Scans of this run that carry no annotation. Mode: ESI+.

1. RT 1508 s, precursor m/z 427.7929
91.050: 55; 105.062: 100; 107.071: 52; 121.048: 63; 133.076: 45; 271.207: 48; 273.218: 49; 282.141: 45; 291.243: 63; 293.259: 67; 343.132: 75; 349.303: 49; 355.254: 99; 364.225: 46; 387.227: 52; 408.359: 72; 415.252: 56; 425.502: 71

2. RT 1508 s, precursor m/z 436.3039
91.048: 43; 92.055: 16; 103.051: 25; 104.053: 19; 107.084: 18; 119.083: 22; 121.058: 100; 135.066: 20; 273.222: 21; 291.227: 96; 301.141: 38; 302.145: 11; 309.257: 16; 318.382: 13; 397.279: 16; 415.246: 19; 419.235: 17; 429.251: 20

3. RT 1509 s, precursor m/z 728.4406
133.096: 15; 291.240: 17; 307.136: 23; 316.197: 18; 344.123: 24; 359.111: 22; 375.181: 21; 395.272: 24; 435.226: 16; 451.283: 18; 480.316: 19; 537.499: 18; 617.416: 23; 640.836: 16; 690.377: 16; 708.485: 22; 725.504: 100; 726.520: 50

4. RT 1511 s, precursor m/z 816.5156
269.176: 1; 332.159: 2; 343.121: 2; 425.196: 1; 439.098: 1; 505.297: 1; 524.285: 1; 551.286: 1; 569.370: 1; 683.415: 2; 683.956: 1; 729.444: 1; 730.406: 4; 731.447: 2; 812.131: 1; 813.358: 2; 814.096: 1; 816.512: 100

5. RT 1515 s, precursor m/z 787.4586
98.979: 1; 150.045: 1; 263.264: 1; 279.232: 1; 333.083: 1; 343.121: 1; 354.236: 1; 431.479: 2; 453.305: 1; 459.242: 2; 479.178: 1; 559.350: 1; 594.373: 1; 649.276: 1; 654.132: 1; 675.439: 1; 746.518: 1; 787.456: 100

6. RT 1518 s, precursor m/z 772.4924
101.049: 1; 288.146: 1; 332.171: 1; 420.220: 1; 507.274: 1; 601.536: 1; 602.522: 1; 685.360: 3; 686.375: 5; 687.391: 1; 769.294: 1; 769.607: 1; 772.485: 100

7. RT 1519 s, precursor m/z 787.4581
184.076: 1; 269.313: 1; 300.271: 1; 304.114: 1; 320.131: 1; 343.123: 2; 366.997: 1; 456.311: 1; 459.269: 1; 489.199: 1; 553.533: 1; 736.206: 1; 765.767: 1; 781.467: 1; 784.041: 1; 784.934: 1; 785.400: 1; 787.457: 100

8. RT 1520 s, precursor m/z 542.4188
105.064: 4; 119.083: 6; 121.060: 9; 133.085: 6; 271.155: 4; 279.173: 5; 291.231: 38; 297.161: 4; 315.179: 11; 335.256: 6; 371.231: 8; 403.230: 71; 525.404: 15; 526.408: 4; 529.372: 100; 542.423: 14

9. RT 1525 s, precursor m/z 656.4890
115.076: 11; 117.085: 9; 130.035: 6; 157.119: 6; 175.137: 3; 273.187: 5; 291.216: 11; 322.173: 4; 332.253: 6; 343.134: 20; 349.262: 8; 427.308: 4; 639.473: 31; 640.486: 8; 653.365: 7; 653.539: 4; 654.456: 5; 656.482: 100

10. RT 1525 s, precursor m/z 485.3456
93.065: 21; 97.062: 22; 105.076: 25; 111.121: 22; 133.091: 21; 277.210: 20; 299.261: 100; 315.185: 24; 341.411: 20; 359.202: 44; 360.236: 20; 384.156: 23; 412.325: 33; 441.345: 21; 453.310: 25; 471.320: 52; 483.246: 24; 483.380: 49

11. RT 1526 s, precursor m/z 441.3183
101.090: 47; 103.049: 47; 107.053: 63; 118.059: 54; 121.061: 45; 129.067: 39; 291.212: 47; 303.210: 42; 309.120: 40; 315.181: 58; 324.091: 51; 371.013: 46; 381.183: 37; 407.259: 37; 421.304: 59; 422.350: 100; 423.310: 69; 439.299: 61

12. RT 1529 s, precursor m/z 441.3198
104.053: 25; 105.071: 45; 107.068: 29; 112.961: 23; 119.105: 26; 255.959: 27; 282.155: 22; 282.223: 27; 285.256: 24; 291.231: 33; 307.229: 25; 315.182: 68; 355.297: 22; 356.111: 20; 365.003: 26; 371.288: 28; 389.223: 23; 441.323: 100

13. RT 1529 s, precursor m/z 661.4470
121.059: 7; 133.082: 23; 273.215: 12; 274.220: 6; 289.245: 8; 291.231: 100; 292.230: 12; 309.191: 9; 317.243: 17; 318.248: 12; 335.262: 34; 336.259: 17; 343.128: 12; 372.235: 7; 535.307: 28; 573.392: 10; 617.417: 9; 661.448: 94

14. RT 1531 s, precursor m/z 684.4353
111.038: 2; 287.146: 1; 331.174: 2; 347.168: 1; 419.226: 2; 435.218: 2; 597.319: 19; 598.324: 7; 599.334: 1; 611.340: 1; 664.455: 7; 665.459: 2; 681.485: 8; 682.484: 6; 684.433: 100

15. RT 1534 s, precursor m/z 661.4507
105.066: 10; 121.065: 20; 133.083: 25; 273.214: 11; 279.155: 9; 289.224: 9; 291.226: 100; 292.231: 38; 317.239: 16; 335.255: 35; 336.263: 10; 353.214: 7; 535.310: 29; 536.313: 7; 573.397: 8; 617.424: 14; 618.432: 10; 661.449: 96

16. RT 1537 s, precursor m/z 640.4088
111.039: 2; 127.034: 2; 287.144: 3; 291.228: 1; 292.230: 2; 375.201: 3; 391.190: 2; 513.265: 2; 553.292: 18; 554.299: 7; 555.295: 2; 567.317: 2; 620.426: 9; 621.435: 3; 637.458: 10; 638.463: 4; 640.407: 100

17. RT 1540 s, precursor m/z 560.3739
103.035: 82; 121.064: 15; 133.093: 8; 265.141: 8; 285.163: 35; 291.230: 49; 292.236: 11; 315.183: 10; 335.259: 21; 349.225: 8; 371.201: 23; 417.207: 100; 418.218: 20; 423.308: 48; 424.318: 14; 543.352: 30; 544.348: 14; 560.372: 76

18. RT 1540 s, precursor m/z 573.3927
91.053: 16; 105.071: 18; 107.086: 24; 121.070: 31; 133.086: 24; 269.209: 15; 289.153: 17; 291.226: 100; 292.231: 13; 293.237: 12; 317.243: 16; 335.263: 40; 359.201: 12; 403.230: 15; 423.309: 10; 447.248: 55; 529.364: 11; 573.387: 36

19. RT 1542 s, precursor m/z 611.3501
311.123: 1; 608.190: 1; 609.368: 2; 611.352: 100

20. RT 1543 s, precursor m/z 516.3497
91.048: 7; 103.036: 37; 121.066: 12; 133.089: 6; 135.085: 7; 271.150: 5; 273.248: 6; 291.225: 30; 309.173: 14; 315.173: 7; 327.181: 10; 359.185: 7; 373.185: 100; 374.185: 21; 375.253: 6; 481.313: 6; 499.322: 12; 516.352: 27

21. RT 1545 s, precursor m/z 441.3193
93.081: 11; 105.067: 11; 119.083: 10; 121.069: 16; 166.089: 9; 273.205: 8; 277.220: 10; 305.236: 14; 313.224: 11; 315.174: 100; 324.078: 20; 365.194: 8; 371.144: 11; 379.032: 10; 395.253: 11; 427.293: 10; 436.921: 10; 439.264: 17

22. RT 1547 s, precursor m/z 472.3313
93.065: 14; 103.035: 80; 105.072: 10; 119.076: 12; 121.063: 10; 135.078: 8; 275.221: 10; 283.145: 11; 291.227: 21; 299.254: 80; 300.261: 16; 329.157: 100; 330.168: 12; 331.168: 8; 427.305: 10; 437.280: 11; 470.305: 7; 470.446: 14

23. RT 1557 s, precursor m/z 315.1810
93.065: 27; 103.051: 100; 107.038: 42; 115.053: 25; 162.043: 39; 257.172: 37; 281.240: 45; 284.081: 28; 285.082: 52; 298.897: 27; 299.207: 57; 302.089: 46; 313.187: 43; 313.375: 54

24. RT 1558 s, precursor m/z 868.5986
108.083: 43; 263.228: 55; 311.124: 43; 317.704: 52; 395.314: 45; 417.358: 44; 419.277: 57; 435.360: 49; 447.442: 42; 462.106: 40; 462.318: 65; 492.235: 47; 517.339: 41; 582.444: 41; 834.517: 45; 852.584: 57; 854.470: 41; 868.599: 100

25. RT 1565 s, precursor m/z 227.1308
91.048: 65; 93.070: 46; 96.059: 15; 103.053: 100; 106.064: 45; 119.044: 43

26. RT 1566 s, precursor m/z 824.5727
109.033: 6; 147.078: 6; 165.146: 6; 261.217: 8; 262.221: 11; 305.246: 9; 306.249: 8; 353.222: 7; 375.267: 8; 472.361: 6; 508.328: 6; 525.374: 5; 789.516: 6; 807.517: 11; 808.587: 8; 809.565: 9; 812.313: 5; 824.570: 100

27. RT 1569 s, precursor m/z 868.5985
254.080: 45; 270.048: 57; 305.253: 57; 306.286: 76; 323.211: 46; 375.251: 75; 377.241: 48; 419.072: 45; 419.286: 85; 500.878: 52; 577.524: 55; 659.439: 49; 712.384: 46; 755.508: 56; 765.220: 46; 852.576: 91; 853.581: 83; 868.605: 100

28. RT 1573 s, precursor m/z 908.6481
131.049: 63; 261.235: 66; 305.251: 100; 349.275: 88; 368.127: 85; 375.259: 92; 393.300: 64; 419.277: 92; 420.278: 63; 451.716: 59; 474.997: 71; 496.258: 66; 596.368: 75; 605.172: 56; 748.159: 61; 772.427: 71; 893.652: 64; 895.615: 59

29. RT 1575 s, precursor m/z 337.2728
91.056: 100; 95.090: 46; 109.102: 44; 122.139: 27; 125.055: 28; 144.998: 6; 155.075: 41; 250.020: 45; 266.237: 29; 301.285: 18; 308.882: 45; 318.122: 12; 319.288: 59; 320.313: 100; 335.262: 21

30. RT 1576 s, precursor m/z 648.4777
135.072: 18; 147.076: 15; 277.215: 17; 291.229: 29; 321.240: 16; 331.219: 41; 332.220: 24; 333.231: 26; 337.267: 30; 343.135: 36; 375.258: 26; 460.281: 18; 555.383: 20; 556.389: 16; 631.431: 100; 632.440: 35; 645.472: 23; 646.432: 22

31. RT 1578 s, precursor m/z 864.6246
105.076: 29; 109.098: 33; 261.219: 34; 291.239: 32; 292.063: 35; 309.175: 33; 319.292: 29; 343.126: 35; 375.244: 44; 376.268: 48; 448.687: 36; 509.380: 30; 680.398: 28; 848.614: 40; 849.625: 50; 851.566: 100; 852.543: 29; 864.632: 89

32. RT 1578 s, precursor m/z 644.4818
130.074: 8; 277.198: 10; 291.235: 22; 299.191: 12; 331.226: 26; 375.243: 10; 443.252: 9; 459.283: 100; 460.296: 10; 485.343: 11; 507.326: 20; 555.388: 19; 613.440: 10; 628.463: 10; 631.427: 45; 641.391: 9; 642.359: 14; 644.483: 58

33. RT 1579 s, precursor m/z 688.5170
133.077: 8; 279.160: 5; 305.241: 10; 331.244: 5; 349.266: 13; 375.268: 6; 437.326: 6; 459.267: 6; 503.299: 49; 504.301: 12; 535.307: 12; 551.343: 5; 556.408: 6; 599.419: 5; 671.492: 6; 675.460: 100; 676.477: 8; 688.510: 49

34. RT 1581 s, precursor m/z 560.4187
121.064: 20; 133.078: 14; 270.034: 18; 291.228: 80; 303.232: 14; 305.258: 17; 317.252: 15; 331.248: 15; 399.237: 51; 403.226: 59; 404.222: 18; 417.233: 15; 423.310: 20; 525.375: 25; 543.384: 100; 544.399: 20; 547.334: 14; 560.411: 90

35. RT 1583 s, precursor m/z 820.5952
133.080: 12; 301.271: 17; 305.239: 18; 347.297: 9; 399.274: 8; 423.313: 54; 453.213: 7; 490.526: 12; 507.348: 11; 575.334: 8; 698.863: 10; 803.584: 23; 804.568: 41; 805.603: 17; 807.525: 57; 807.737: 12; 808.544: 18; 820.591: 100

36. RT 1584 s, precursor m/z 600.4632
105.077: 30; 133.081: 28; 265.215: 25; 283.226: 22; 291.231: 45; 293.165: 25; 315.176: 21; 319.224: 19; 331.222: 55; 332.220: 21; 343.128: 20; 415.247: 100; 416.249: 27; 569.406: 21; 583.427: 21; 586.387: 21; 587.416: 30; 600.466: 69

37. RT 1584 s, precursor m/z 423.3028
95.078: 3; 107.082: 1; 109.136: 2; 271.155: 2; 279.210: 2; 355.282: 2; 365.082: 2; 369.233: 1; 373.287: 2; 376.317: 1; 379.306: 2; 381.129: 2; 407.337: 2; 408.329: 2; 419.291: 1; 420.279: 5; 421.278: 19; 423.306: 100

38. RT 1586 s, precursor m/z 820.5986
121.070: 5; 133.091: 8; 261.213: 5; 305.253: 4; 309.192: 4; 313.020: 4; 349.266: 4; 393.292: 4; 398.231: 4; 423.304: 12; 529.296: 5; 530.321: 4; 635.362: 6; 803.583: 15; 804.571: 27; 805.563: 8; 807.529: 15; 820.590: 100

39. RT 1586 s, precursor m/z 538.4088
130.035: 4; 355.260: 100; 356.264: 32; 357.270: 5; 373.270: 28; 485.367: 4; 536.394: 5; 538.413: 7

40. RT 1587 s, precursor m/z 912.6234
111.101: 63; 261.129: 46; 262.204: 51; 308.194: 100; 321.188: 47; 365.021: 47; 381.313: 53; 405.271: 44; 419.275: 57; 423.335: 47; 442.312: 58; 486.318: 46; 515.336: 61; 542.174: 92; 587.272: 46; 629.248: 46; 808.253: 52; 897.594: 52

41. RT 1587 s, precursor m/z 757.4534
269.194: 40; 270.036: 36; 281.164: 58; 283.248: 36; 323.260: 38; 327.252: 36; 345.227: 34; 364.019: 38; 370.335: 33; 371.231: 44; 374.263: 31; 375.235: 86; 397.268: 35; 429.269: 32; 455.298: 32; 509.380: 42; 665.316: 34; 755.479: 100

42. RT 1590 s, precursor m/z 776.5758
105.066: 3; 133.088: 3; 261.223: 4; 301.266: 4; 305.239: 3; 375.249: 14; 376.250: 8; 397.226: 3; 423.316: 3; 463.342: 2; 468.195: 4; 591.344: 4; 623.349: 3; 759.536: 21; 760.548: 11; 761.555: 5; 763.524: 15; 776.568: 100

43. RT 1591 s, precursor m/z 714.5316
157.114: 53; 267.230: 24; 270.027: 32; 309.226: 26; 316.122: 24; 331.236: 68; 343.129: 35; 356.259: 36; 373.323: 93; 375.249: 100; 407.317: 23; 423.294: 26; 541.374: 23; 578.395: 23; 679.445: 23; 697.512: 59; 698.496: 47; 712.434: 40

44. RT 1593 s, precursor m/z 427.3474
101.068: 13; 112.075: 100; 116.072: 12; 117.067: 17; 133.087: 12; 271.150: 53; 275.195: 13; 290.237: 16; 315.097: 15; 327.207: 24; 355.255: 33; 356.279: 14; 384.981: 15; 393.317: 13; 398.291: 15; 409.329: 52; 425.301: 24; 427.342: 77

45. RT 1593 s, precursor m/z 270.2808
97.060: 19; 102.089: 20; 109.130: 11; 121.068: 27; 152.032: 12; 159.138: 2; 270.284: 100

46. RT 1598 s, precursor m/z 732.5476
121.061: 2; 133.087: 5; 301.267: 4; 305.249: 2; 309.188: 2; 349.268: 2; 353.220: 2; 397.250: 2; 547.319: 2; 579.330: 2; 647.409: 2; 671.476: 2; 715.517: 22; 716.520: 10; 717.525: 3; 719.492: 15; 720.497: 2; 732.543: 100

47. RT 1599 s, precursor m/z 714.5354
157.125: 4; 291.219: 3; 311.197: 3; 316.128: 3; 331.228: 2; 332.237: 4; 349.245: 3; 350.251: 2; 364.169: 2; 375.253: 3; 414.320: 3; 425.295: 4; 465.338: 3; 697.495: 13; 698.510: 9; 699.522: 2; 712.453: 3; 714.525: 100

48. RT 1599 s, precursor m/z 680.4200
99.076: 12; 109.099: 12; 133.083: 6; 291.233: 12; 335.257: 8; 359.237: 4; 365.317: 28; 366.327: 4; 375.246: 19; 379.271: 6; 383.327: 100; 384.333: 36; 385.340: 8; 535.309: 6; 661.448: 37; 662.456: 16; 663.438: 9; 678.470: 53

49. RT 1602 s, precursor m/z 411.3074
89.054: 12; 107.050: 9; 121.061: 13; 181.120: 5; 271.153: 100; 275.182: 4; 291.224: 14; 397.273: 7; 409.307: 20

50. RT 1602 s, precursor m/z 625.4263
105.066: 11; 131.087: 7; 133.102: 9; 270.033: 10; 326.267: 9; 333.279: 12; 367.384: 7; 381.333: 7; 399.356: 8; 411.365: 12; 413.332: 12; 427.354: 46; 428.338: 11; 445.366: 100; 446.362: 16; 485.342: 7; 607.341: 8; 623.434: 46

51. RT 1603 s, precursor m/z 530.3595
103.036: 53; 105.069: 100; 107.078: 41; 110.051: 38; 133.085: 26; 273.150: 40; 277.207: 31; 289.212: 28; 315.169: 39; 321.240: 41; 331.241: 30; 373.188: 55; 394.310: 39; 401.222: 34; 413.309: 84; 510.437: 27; 511.375: 96; 528.355: 36

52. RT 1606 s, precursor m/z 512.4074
133.082: 21; 261.216: 6; 291.229: 9; 305.247: 18; 309.194: 7; 327.201: 100; 328.203: 25; 331.208: 6; 335.257: 5; 349.272: 8; 355.202: 10; 359.200: 61; 373.239: 7; 385.301: 8; 486.980: 5; 499.356: 39; 510.360: 18; 510.563: 7

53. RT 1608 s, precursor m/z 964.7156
115.079: 28; 117.091: 24; 273.168: 27; 345.235: 18; 350.791: 18; 404.278: 19; 445.357: 18; 523.432: 18; 542.179: 20; 555.356: 17; 564.189: 18; 605.346: 18; 695.494: 17; 806.416: 18; 829.521: 25; 830.494: 25; 948.825: 18; 964.725: 100

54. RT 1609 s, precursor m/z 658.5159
133.082: 32; 270.032: 17; 309.185: 13; 315.178: 13; 315.277: 20; 317.858: 10; 381.346: 10; 409.259: 10; 427.339: 16; 445.370: 21; 459.269: 42; 460.269: 20; 567.386: 13; 641.486: 100; 642.483: 21; 643.478: 19; 655.432: 12; 656.486: 14

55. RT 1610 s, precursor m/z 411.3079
97.056: 20; 98.981: 24; 103.046: 30; 105.042: 22; 107.076: 24; 118.031: 21; 120.083: 20; 121.066: 79; 143.086: 17; 271.150: 100; 291.233: 48; 299.248: 21; 326.262: 16; 374.298: 30; 395.276: 18; 397.272: 27; 402.253: 19; 409.318: 28

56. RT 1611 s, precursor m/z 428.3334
91.051: 5; 119.077: 5; 121.061: 13; 261.223: 4; 271.152: 100; 272.154: 14; 285.167: 8; 291.236: 4; 305.248: 9; 306.253: 4; 411.306: 13

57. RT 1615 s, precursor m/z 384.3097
91.052: 24; 93.067: 46; 95.051: 28; 98.000: 20; 103.051: 19; 104.055: 17; 121.067: 100; 133.090: 17; 139.072: 17; 165.092: 33; 259.266: 20; 281.140: 14; 291.233: 22; 295.233: 15; 310.271: 22; 323.219: 20; 333.204: 15; 345.243: 14

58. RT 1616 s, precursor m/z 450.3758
96.038: 35; 133.088: 24; 145.129: 100; 270.046: 26; 283.215: 28; 291.254: 23; 292.207: 24; 305.247: 23; 311.249: 25; 364.276: 25; 372.217: 37; 390.016: 24; 401.180: 25; 413.250: 24; 415.323: 28; 433.217: 24; 433.324: 26; 448.258: 37

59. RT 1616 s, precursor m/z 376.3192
95.078: 1; 107.078: 1; 120.067: 2; 134.087: 1; 174.066: 1; 252.956: 1; 270.228: 2; 276.224: 1; 287.106: 1; 314.147: 1; 321.192: 1; 327.210: 1; 337.083: 1; 357.253: 1; 364.911: 1; 373.241: 1; 374.337: 3; 376.318: 100

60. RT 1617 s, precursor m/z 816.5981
355.261: 100; 356.266: 66; 376.298: 6; 418.996: 7; 423.280: 7; 465.313: 12; 486.245: 7; 502.371: 7; 745.546: 9; 746.548: 16; 763.536: 9; 764.559: 16; 781.541: 15; 782.558: 24; 799.577: 7; 800.568: 23; 801.567: 12; 816.591: 17

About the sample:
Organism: Bacteria (unidentified marine isolate)
Mass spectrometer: micrOTOF-Q II
Preparation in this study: Cultures in A1 liquid medium extracted with ethyl acetate; reverse phase C18 LC-MS on micrOTOF-Q II, electrospray positive mode.
Study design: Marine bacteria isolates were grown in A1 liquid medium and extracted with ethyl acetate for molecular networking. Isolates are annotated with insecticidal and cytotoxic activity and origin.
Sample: material: bacterial culture extract; method: C18 reverse phase, ESI positive, micrOTOF-Q II; insecticidal activity class: C; extract: ethyl acetate; medium: A1 liquid medium
Dataset: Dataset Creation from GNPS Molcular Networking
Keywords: Marine, Bacteria
